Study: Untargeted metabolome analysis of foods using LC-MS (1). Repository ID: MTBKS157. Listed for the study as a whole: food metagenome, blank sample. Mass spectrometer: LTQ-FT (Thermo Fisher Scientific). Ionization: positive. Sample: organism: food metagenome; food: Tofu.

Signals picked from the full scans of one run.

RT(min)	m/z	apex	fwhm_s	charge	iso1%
45.17	1168.401	6.6e4	20	-	-
45.17	879.563	4.2e4	20	-	-
45.17	541.076	3.6e4	39	1	28
45.17	973.170	3.3e4	20	-	-
45.17	1099.198	2.9e4	22	-	-
45.17	965.428	2.5e4	11	-	-
45.17	772.730	2.3e4	28	-	-
45.23	779.140	1.3e5	44	1	11
45.23	598.065	1.3e5	34	1	35
45.23	973.672	8.2e4	23	2	65
45.23	778.738	7.2e4	20	1	78
45.23	503.235	4.6e4	23	-	-
45.23	1099.444	3.5e4	22	-	-
45.23	1043.187	3.4e4	32	-	-
45.23	525.101	2.9e4	31	-	-
45.23	1004.101	2.6e4	18	-	-
45.23	772.333	2.0e4	28	-	-
45.28	1058.148	1.1e5	26	-	-
45.28	1022.255	7.5e4	22	1	56
45.28	1004.990	6.5e4	26	-	-
45.28	679.883	5.4e4	11	2	88
45.28	962.241	4.0e4	35	-	-
45.28	502.978	4.0e4	21	3	59
45.28	503.258	3.9e4	25	1	53
45.28	503.008	3.5e4	25	-	-
45.28	602.035	3.5e4	23	-	-
45.28	967.425	3.0e4	59	-	-
45.28	502.929	2.6e4	21	2	47
45.28	563.832	2.5e4	31	-	-
45.28	502.856	2.4e4	22	2	68
45.28	502.905	2.3e4	25	2	68
45.28	1122.337	2.3e4	25	-	-
45.28	518.460	2.3e4	21	-	-
45.28	1006.540	2.0e4	21	-	-
45.28	1004.830	2.0e4	11	-	-
45.28	502.736	1.9e4	25	-	-
45.28	839.156	1.9e4	38	-	-
45.32	548.177	1.3e5	21	1	29
45.32	519.208	1.3e5	24	1	20
45.32	1029.192	1.2e5	21	1	56
